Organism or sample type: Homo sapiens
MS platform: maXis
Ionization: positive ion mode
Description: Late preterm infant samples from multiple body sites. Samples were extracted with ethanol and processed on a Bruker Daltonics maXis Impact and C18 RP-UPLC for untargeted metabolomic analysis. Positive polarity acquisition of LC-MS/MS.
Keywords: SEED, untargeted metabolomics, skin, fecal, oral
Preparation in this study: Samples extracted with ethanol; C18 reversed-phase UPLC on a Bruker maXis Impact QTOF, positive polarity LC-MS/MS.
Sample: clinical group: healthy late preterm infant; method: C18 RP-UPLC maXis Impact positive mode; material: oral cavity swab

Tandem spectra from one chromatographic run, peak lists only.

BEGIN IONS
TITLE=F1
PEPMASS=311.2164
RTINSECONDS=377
95.0450 4
105.0322 43
109.0999 6
149.0569 100
215.0207 5
293.2066 11
END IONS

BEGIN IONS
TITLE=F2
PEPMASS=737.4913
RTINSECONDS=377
135.1172 1
149.0558 1
157.0985 1
158.1026 1
184.0717 1
227.1223 1
337.0999 1
337.2314 1
389.2082 1
421.1599 1
421.2136 1
423.1722 1
423.2297 2
425.2124 2
427.1942 1
494.2326 1
674.2859 2
734.3089 8
734.5283 1
735.3211 3
735.4182 2
737.4903 100
END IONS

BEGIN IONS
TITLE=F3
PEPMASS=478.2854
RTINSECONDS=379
95.0823 10
98.9854 8
105.0319 15
109.0996 9
123.1161 17
135.1146 9
149.0572 19
163.0721 11
165.1274 6
167.1026 8
229.0703 9
247.0204 8
247.0803 6
249.0401 6
253.1357 43
306.2778 14
337.2678 100
338.2704 12
339.2464 12
371.2088 6
475.2585 10
475.3021 7
END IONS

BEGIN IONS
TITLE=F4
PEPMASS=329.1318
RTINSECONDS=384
91.0542 5
105.0322 27
119.0474 49
149.0569 100
150.0600 6
163.0721 64
164.0754 5
END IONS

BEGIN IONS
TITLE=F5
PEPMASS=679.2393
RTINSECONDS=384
149.0563 7
337.0989 30
338.1029 7
351.1129 100
352.1153 19
365.1287 54
366.1330 12
677.3354 10
END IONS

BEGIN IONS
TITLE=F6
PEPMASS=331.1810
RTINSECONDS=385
105.0318 27
149.0567 100
150.0606 11
163.0711 5
331.1812 5
END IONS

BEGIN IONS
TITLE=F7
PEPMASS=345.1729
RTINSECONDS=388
105.0318 21
158.9789 4
163.0718 17
164.0755 2
210.9641 2
215.0396 8
228.9747 2
233.0501 16
289.1114 44
290.1146 5
345.1730 100
END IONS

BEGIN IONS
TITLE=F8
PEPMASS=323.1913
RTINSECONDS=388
109.0028 10
136.9969 100
155.0070 13
END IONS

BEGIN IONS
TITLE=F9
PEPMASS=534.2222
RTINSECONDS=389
105.0314 9
149.0566 100
150.0605 11
193.0822 9
END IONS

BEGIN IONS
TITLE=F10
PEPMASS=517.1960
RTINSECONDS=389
105.0320 12
149.0565 100
150.0603 11
193.0824 6
233.0739 4
END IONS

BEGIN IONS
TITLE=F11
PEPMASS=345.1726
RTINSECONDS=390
95.0472 6
105.0315 100
106.0361 5
149.0559 5
163.0715 68
164.0733 7
215.0369 14
233.0484 13
289.1085 35
345.1732 53
END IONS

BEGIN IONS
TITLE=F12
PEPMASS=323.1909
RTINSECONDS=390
109.0030 11
136.9971 100
155.0068 11
END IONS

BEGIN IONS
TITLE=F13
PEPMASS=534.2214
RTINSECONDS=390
105.0314 15
125.0924 7
135.1131 4
149.0566 100
150.0590 10
189.1047 6
193.0823 8
227.1217 5
343.2032 4
531.3114 7
531.3477 18
532.3587 6
END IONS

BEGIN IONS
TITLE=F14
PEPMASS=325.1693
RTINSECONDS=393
98.9824 42
110.9819 23
136.9967 5
138.9759 53
156.9862 100
213.0470 6
END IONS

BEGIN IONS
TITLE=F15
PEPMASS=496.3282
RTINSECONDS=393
104.1048 25
124.9970 7
184.0689 100
185.0713 7
313.2671 4
478.3224 4
496.3298 15
END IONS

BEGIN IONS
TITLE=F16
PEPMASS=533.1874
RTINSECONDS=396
105.0311 87
106.0347 7
163.0713 68
164.0745 8
197.0070 6
215.0168 10
359.0712 5
362.1185 77
363.1216 10
399.1014 10
503.1249 100
504.1287 31
505.1301 6
521.1349 10
END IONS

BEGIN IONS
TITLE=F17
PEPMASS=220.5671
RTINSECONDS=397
77.0374 11
95.0471 16
105.0318 100
106.0371 8
130.9753 5
132.9715 5
148.9856 9
150.9803 68
151.9819 6
160.9874 10
168.9898 31
178.9965 32
197.0074 51
198.0115 5
209.0200 6
212.9771 6
215.0168 76
216.0203 9
END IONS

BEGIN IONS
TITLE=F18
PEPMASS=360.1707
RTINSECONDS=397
105.0311 100
106.0346 6
163.0712 90
164.0750 8
197.0062 6
215.0165 11
END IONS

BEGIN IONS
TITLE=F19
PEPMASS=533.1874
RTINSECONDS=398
105.0311 100
106.0341 8
163.0711 68
164.0742 8
178.9956 4
197.0062 9
215.0168 15
359.0707 6
362.1182 51
363.1205 7
399.1006 11
503.1249 78
504.1287 23
505.1286 5
521.1353 8
END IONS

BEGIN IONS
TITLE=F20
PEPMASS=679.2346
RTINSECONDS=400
337.0949 100
338.0988 18
365.1258 70
366.1280 16
676.3809 27
676.8870 17
677.3875 8
END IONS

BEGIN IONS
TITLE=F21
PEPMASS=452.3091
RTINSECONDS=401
89.0577 22
101.0934 9
105.0312 7
107.0673 9
111.0409 14
145.1181 25
155.0661 100
156.0695 9
157.0814 24
163.1282 36
173.0757 17
217.1010 12
255.1517 10
261.1257 5
295.0635 6
317.1870 20
END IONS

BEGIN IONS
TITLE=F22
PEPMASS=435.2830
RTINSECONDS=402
89.0577 16
101.0943 8
105.0315 5
111.0416 13
145.1181 11
149.0562 4
155.0660 100
156.0698 8
157.0813 19
163.1281 16
173.0767 13
217.0996 8
266.2737 8
317.1886 8
END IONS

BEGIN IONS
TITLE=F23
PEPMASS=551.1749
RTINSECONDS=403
105.0309 11
149.0554 100
150.0587 10
193.0804 6
END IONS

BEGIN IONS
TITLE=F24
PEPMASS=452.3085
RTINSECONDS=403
77.0363 13
89.0579 17
105.0299 54
106.0327 12
107.0839 11
125.0916 12
145.0967 17
145.1161 24
149.0531 29
155.0648 47
157.0817 17
163.0701 35
163.1293 16
215.0197 11
285.0753 14
331.1411 100
332.1447 14
373.1951 12
449.2697 21
END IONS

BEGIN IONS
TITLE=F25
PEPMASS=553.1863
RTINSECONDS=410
89.0580 7
105.0297 73
106.0349 13
149.0549 21
163.0701 92
164.0725 19
227.1183 7
229.9771 12
266.0150 9
293.2022 7
310.0386 11
315.9916 18
316.9955 6
328.0492 10
333.0831 30
334.0030 13
335.0059 8
414.0623 16
415.0609 8
431.1570 13
537.1001 6
553.1863 100
END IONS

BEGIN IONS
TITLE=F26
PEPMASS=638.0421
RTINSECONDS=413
89.0570 54
102.0647 16
121.0606 32
124.0763 21
133.0811 100
144.0719 38
146.0900 12
147.0757 18
165.0857 15
166.0851 30
177.1056 60
188.0977 15
221.1297 18
247.1972 48
291.2207 30
337.1922 34
355.2036 17
363.1644 13
365.1237 24
407.1898 29
451.2131 32
495.2381 22
END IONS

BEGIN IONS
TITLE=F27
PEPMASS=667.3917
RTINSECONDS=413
87.0423 13
89.0568 62
102.0643 11
121.0608 22
124.0769 15
131.0648 10
133.0815 100
144.0721 32
165.0848 15
166.0850 31
177.1052 51
188.0963 15
210.1101 10
221.1301 16
247.1974 53
291.2218 29
365.1250 20
366.1263 14
407.1884 26
451.2127 30
452.2185 10
495.2415 19
END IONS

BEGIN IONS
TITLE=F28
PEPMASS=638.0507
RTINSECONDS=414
87.0425 10
89.0590 60
102.0664 16
121.0626 41
124.0792 20
133.0835 100
144.0742 31
146.0916 12
147.0768 14
165.0878 18
166.0867 27
177.1085 58
188.0997 13
221.1342 16
247.2003 59
291.2257 34
337.1984 80
338.2018 19
355.2092 32
407.1982 27
451.2221 30
495.2430 18
END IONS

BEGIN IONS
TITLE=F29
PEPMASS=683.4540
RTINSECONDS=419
87.0469 10
89.0628 57
102.0705 19
121.0683 37
124.0844 21
133.0897 100
144.0814 15
146.0983 12
147.0845 17
155.1036 13
165.0954 21
166.0959 14
177.1169 45
221.1450 11
247.2123 58
248.2153 10
291.2398 38
407.2149 15
451.2432 15
680.4200 70
680.9232 50
681.4246 24
END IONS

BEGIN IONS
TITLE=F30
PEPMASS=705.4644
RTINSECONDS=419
89.0630 52
102.0710 19
121.0683 34
124.0849 20
133.0898 100
144.0815 26
146.0987 14
147.0846 17
165.0956 20
166.0952 20
177.1171 50
188.1084 14
221.1445 13
247.2124 62
248.2153 13
291.2400 48
407.2137 17
451.2427 22
495.2695 16
702.4342 94
702.9365 66
703.4390 35
END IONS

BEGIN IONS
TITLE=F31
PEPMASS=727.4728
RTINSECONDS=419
89.0629 53
102.0716 12
121.0680 28
124.0842 15
133.0897 100
144.0811 25
147.0849 16
155.1035 12
165.0959 20
166.0956 25
177.1170 50
188.1082 15
221.1443 14
247.2122 59
248.2159 12
291.2399 43
407.2153 19
451.2427 23
495.2705 13
724.4487 81
724.9517 69
725.4567 36
END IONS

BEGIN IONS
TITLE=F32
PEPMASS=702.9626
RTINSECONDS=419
85.1041 10
87.0478 13
89.0628 61
102.0711 13
121.0682 30
124.0843 15
133.0898 100
144.0812 26
147.0849 17
155.1041 11
165.0956 20
166.0955 21
177.1171 53
188.1084 12
221.1442 14
247.2124 68
248.2159 10
291.2397 49
292.2417 13
407.2151 19
451.2416 20
495.2690 14
END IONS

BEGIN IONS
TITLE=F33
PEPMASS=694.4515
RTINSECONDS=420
85.1044 10
87.0478 13
89.0630 54
121.0682 25
133.0896 100
144.0812 22
147.0853 19
149.1003 10
165.0954 18
166.0956 15
177.1169 47
221.1442 11
247.2120 57
248.2169 14
291.2395 49
407.2159 27
451.2422 28
495.2693 17
669.3986 18
669.9008 13
691.4176 15
691.9169 10
END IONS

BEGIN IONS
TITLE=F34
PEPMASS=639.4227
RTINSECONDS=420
85.1046 9
87.0473 9
89.0631 46
102.0712 13
121.0687 32
124.0844 13
133.0898 70
144.0815 14
147.0845 14
165.0959 15
166.0960 13
177.1172 34
247.2127 47
248.2161 9
291.2404 28
407.2147 14
451.2440 15
495.2705 11
636.3939 100
636.8959 66
637.3980 31
637.8984 10
END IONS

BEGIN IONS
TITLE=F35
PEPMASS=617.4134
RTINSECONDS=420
89.0631 43
102.0714 14
121.0684 38
124.0848 15
133.0900 72
144.0818 14
147.0850 15
155.1041 9
165.0966 16
166.0956 11
177.1176 32
247.2127 48
248.2161 10
291.2403 27
407.2155 12
451.2435 15
495.2700 9
540.0212 13
614.3804 100
614.8825 68
615.3823 32
615.8847 9
END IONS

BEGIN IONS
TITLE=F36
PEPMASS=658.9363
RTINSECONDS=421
85.1045 12
87.0471 11
89.0630 55
102.0712 13
121.0687 36
124.0845 14
133.0900 100
144.0816 29
147.0846 20
149.1005 12
155.1035 8
165.0960 22
166.0961 23
177.1173 51
188.1091 12
221.1448 14
247.2126 60
248.2160 11
291.2397 46
407.2173 20
451.2430 23
495.2708 15
END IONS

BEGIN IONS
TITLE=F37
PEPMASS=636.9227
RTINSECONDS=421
85.1046 12
89.0630 65
102.0713 10
121.0687 46
124.0844 15
133.0897 100
144.0815 31
147.0851 22
149.1002 12
155.1043 10
165.0961 22
166.0956 22
177.1174 49
188.1092 14
221.1452 16
247.2126 74
248.2162 12
291.2398 48
292.2440 11
407.2155 24
451.2436 26
495.2714 16
END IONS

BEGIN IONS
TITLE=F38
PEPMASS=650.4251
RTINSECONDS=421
87.0474 14
89.0629 56
121.0687 34
133.0901 100
144.0809 19
147.0851 24
149.1009 16
165.0954 18
166.0954 19
177.1171 47
184.0796 18
221.1440 17
247.2126 70
248.2158 15
291.2401 51
337.1133 17
363.1874 16
407.2163 28
451.2433 33
495.2714 23
625.3696 22
647.3987 20
END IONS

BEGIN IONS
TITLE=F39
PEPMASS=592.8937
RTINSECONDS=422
85.1041 13
87.0471 10
89.0628 66
102.0708 15
121.0681 53
124.0839 12
133.0899 100
135.0842 10
144.0809 27
147.0844 21
149.1001 10
163.1169 10
165.0949 21
166.0955 18
177.1167 48
221.1450 14
247.2118 71
248.2164 13
291.2393 39
407.2150 24
451.2423 26
495.2698 21
END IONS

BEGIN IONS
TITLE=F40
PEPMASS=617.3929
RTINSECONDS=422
89.0630 7
121.0680 6
133.0898 11
144.0808 4
147.0844 3
149.1003 2
165.0952 3
166.0951 3
177.1171 6
247.2126 7
248.2152 2
291.2393 4
319.2318 6
407.2155 3
451.2428 3
478.0012 2
495.2710 2
540.0204 5
614.3782 17
614.8799 11
615.3826 5
617.3872 100
END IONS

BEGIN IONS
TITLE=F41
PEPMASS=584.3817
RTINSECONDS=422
85.1046 15
89.0626 80
121.0679 51
124.0854 14
133.0894 100
144.0818 17
147.0840 23
149.0997 21
165.0956 21
177.1167 50
247.2119 81
248.2150 16
291.2391 47
363.1878 18
393.2354 14
407.2131 42
451.2420 41
495.2699 31
539.2979 14
559.3317 15
581.3470 57
582.3514 25
END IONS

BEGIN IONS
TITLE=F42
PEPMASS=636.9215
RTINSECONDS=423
85.1035 13
87.0469 13
89.0627 64
121.0680 44
124.0841 16
131.0742 14
133.0893 100
144.0806 27
147.0845 27
149.1000 18
165.0952 25
166.0950 33
177.1166 47
188.1078 18
221.1433 14
247.2118 65
291.2401 45
337.1127 25
407.2146 20
451.2419 21
495.2727 17
633.4370 13
END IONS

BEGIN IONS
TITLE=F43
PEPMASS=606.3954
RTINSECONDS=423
89.0630 80
121.0680 63
133.0899 100
135.0844 21
144.0811 18
147.0845 39
149.0646 24
149.1004 30
163.0797 26
165.0954 23
166.0944 19
177.1171 54
221.1444 17
247.2130 84
291.2382 56
407.2141 32
451.2413 41
495.2691 26
581.3401 28
581.8430 19
602.8657 18
603.3688 29
END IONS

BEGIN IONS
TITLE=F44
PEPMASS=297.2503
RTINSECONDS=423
67.0572 10
79.0576 10
81.0725 28
91.0586 6
93.0729 14
95.0888 42
99.0467 4
107.0893 10
109.1046 25
113.0623 5
121.1042 9
123.1197 6
127.1129 6
135.1217 11
137.1368 6
149.1372 6
153.1306 6
155.1477 19
169.1271 100
170.1299 9
251.2431 5
279.2389 6
END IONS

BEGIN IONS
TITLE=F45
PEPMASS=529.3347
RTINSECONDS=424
71.0888 2
85.1043 2
89.0625 9
121.0679 11
124.0833 2
133.0889 10
144.0817 2
147.0852 4
149.0998 2
165.0964 2
166.0945 2
177.1164 4
247.2131 9
291.2387 3
407.2164 4
451.2414 4
495.2697 3
526.3246 19
526.8271 18
527.3249 8
527.8282 2
529.3322 100
END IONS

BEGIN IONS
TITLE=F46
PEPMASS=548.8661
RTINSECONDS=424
85.1037 19
89.0631 71
102.0708 21
105.0363 36
121.0682 83
133.0904 100
144.0808 30
147.0840 34
149.0639 99
149.1006 22
150.0678 28
163.0796 77
164.0829 29
165.0959 39
166.0951 21
177.1176 36
247.2120 61
291.2403 35
407.2133 32
451.2404 27
495.2714 20
546.3831 23
END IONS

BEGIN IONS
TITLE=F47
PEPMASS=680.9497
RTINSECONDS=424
89.0631 46
121.0684 21
133.0900 70
144.0810 25
147.0847 13
149.0996 13
165.0958 13
166.0959 16
177.1167 35
184.0770 8
188.1084 9
221.1458 13
247.2125 44
248.2160 10
291.2403 37
337.1126 45
365.1452 100
366.1493 26
407.2127 13
451.2415 17
495.2692 11
677.4666 10
END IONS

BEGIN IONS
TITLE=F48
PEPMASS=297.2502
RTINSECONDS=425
67.0577 5
79.0570 5
81.0731 13
93.0734 6
95.0885 25
109.1048 16
121.1052 6
135.1201 5
141.1318 4
169.1633 32
183.1432 100
184.1462 10
251.2435 18
END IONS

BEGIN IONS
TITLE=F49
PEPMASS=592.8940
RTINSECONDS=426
85.1040 12
89.0624 65
121.0678 56
133.0897 100
135.0837 19
144.0811 24
147.0837 28
149.1009 25
165.0958 23
166.0939 14
177.1171 41
183.1431 65
247.2122 50
251.2427 32
279.2391 31
291.2394 48
297.2494 32
407.2142 24
451.2443 23
495.2684 14
589.4095 20
590.4127 13
END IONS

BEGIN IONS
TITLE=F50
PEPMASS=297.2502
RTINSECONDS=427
67.0574 8
69.0729 15
79.0576 14
81.0735 28
83.0527 15
83.0881 21
91.0578 11
93.0727 30
95.0887 52
97.0683 18
107.0886 27
109.1040 30
111.0837 9
121.1045 24
135.1202 47
149.1367 8
153.1318 99
154.1336 9
169.1629 32
183.1429 100
184.1461 9
251.2432 22
END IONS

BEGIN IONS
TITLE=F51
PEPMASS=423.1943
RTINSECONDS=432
105.0372 3
163.0588 3
163.0827 2
301.1528 41
302.1565 6
353.2137 2
371.2242 5
420.2948 27
421.3010 8
423.1945 100
END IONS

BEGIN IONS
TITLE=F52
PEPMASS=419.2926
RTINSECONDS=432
105.0381 8
112.0558 1
133.0919 1
142.0657 1
155.0742 1
163.0814 14
164.0838 2
169.0197 1
171.0704 1
293.1477 4
294.1455 1
301.1543 4
353.2126 1
371.2232 3
419.2932 100
END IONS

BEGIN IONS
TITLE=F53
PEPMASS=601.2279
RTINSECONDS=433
133.0915 2
163.0822 1
233.0873 22
234.0901 3
261.1210 1
381.1088 28
382.1127 5
479.1859 6
480.1872 1
599.3780 1
601.2280 100
END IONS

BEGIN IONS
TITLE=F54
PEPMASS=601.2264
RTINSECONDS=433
133.0904 2
149.0648 1
163.0816 1
233.0864 19
234.0905 2
261.1202 1
365.1507 1
381.1085 22
382.1108 5
421.1413 1
479.1843 11
480.1884 3
599.3821 1
601.2267 100
END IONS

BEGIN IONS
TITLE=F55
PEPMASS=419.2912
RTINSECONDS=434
85.1057 3
89.0635 2
95.0905 2
105.0382 1
123.0129 3
133.0914 2
141.0234 8
142.0638 1
151.0096 3
163.0810 4
169.0187 13
170.0259 1
179.0036 2
180.9972 2
187.0278 6
197.0139 4
215.0280 2
271.0885 2
293.1470 2
303.1934 2
417.2777 2
419.2912 100
END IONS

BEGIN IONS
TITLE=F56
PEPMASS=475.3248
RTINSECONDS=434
85.1041 5
89.0643 13
112.0318 12
131.0052 10
133.0908 17
149.0172 10
167.0294 8
177.1194 6
217.1354 19
223.0582 17
285.1852 9
285.2539 6
303.1946 27
322.2375 28
322.7404 11
359.2238 16
360.2277 7
377.2335 11
472.3160 35
472.8166 30
473.3601 37
475.3230 100
END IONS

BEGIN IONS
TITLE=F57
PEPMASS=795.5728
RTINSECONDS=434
89.0635 1
133.0902 2
134.0937 1
177.1188 1
792.6276 1
793.5065 1
793.5505 1
795.5736 100
END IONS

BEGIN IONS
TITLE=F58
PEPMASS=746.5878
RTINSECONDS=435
71.0900 5
85.1045 15
87.0480 7
89.0635 45
99.1204 7
113.1358 8
117.0948 8
127.1527 6
133.0902 100
134.0942 8
175.1017 6
177.1180 50
178.1210 6
221.1446 18
265.1749 9
309.1995 6
315.2999 7
547.3517 6
729.5596 22
730.5652 10
743.4672 5
746.5866 58
END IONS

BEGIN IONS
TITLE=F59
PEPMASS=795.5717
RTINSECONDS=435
89.0627 1
133.0903 1
177.1162 1
792.4913 1
792.6223 1
793.5067 1
793.5462 1
795.5714 100
END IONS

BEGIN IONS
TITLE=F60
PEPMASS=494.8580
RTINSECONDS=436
85.1036 19
89.0637 100
105.0381 15
117.0947 12
121.0676 19
133.0899 99
134.0941 11
144.0806 13
147.0888 11
166.0938 11
175.1061 11
177.1191 52
241.2216 28
277.1039 11
289.1698 15
333.1975 21
472.3140 12
481.2891 11
492.3157 39
492.8183 24
493.2590 41
493.3203 23
END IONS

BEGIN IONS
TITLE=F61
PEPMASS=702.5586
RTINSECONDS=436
71.0891 6
85.1048 13
87.0476 6
89.0633 49
111.1197 5
113.1360 10
117.0952 8
127.1521 5
131.0746 5
133.0898 100
134.0932 7
177.1176 51
221.1444 13
265.1719 5
271.2718 7
315.3005 7
359.1965 4
365.1472 15
503.3221 9
685.5312 24
686.5336 8
702.5565 39
END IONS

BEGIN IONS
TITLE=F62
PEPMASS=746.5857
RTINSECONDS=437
85.1045 9
89.0630 44
99.1202 7
111.1204 6
113.1358 9
117.0951 9
127.1518 7
131.0737 5
133.0901 100
134.0934 7
175.1020 6
177.1174 53
183.2157 6
221.1460 18
227.2438 6
265.1731 6
271.2720 8
315.2997 12
547.3463 8
729.5615 26
730.5632 7
746.5849 56
END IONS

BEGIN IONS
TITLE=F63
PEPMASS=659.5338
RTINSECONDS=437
71.0889 8
85.1044 11
89.0630 46
99.1209 6
117.0950 7
127.1521 8
133.0902 100
134.0943 7
142.0908 30
154.0909 59
172.1022 13
177.1176 56
221.1440 15
315.2982 6
452.3857 7
459.2935 13
464.3875 9
482.3993 33
483.4033 8
641.5037 26
642.5026 10
659.5334 15
END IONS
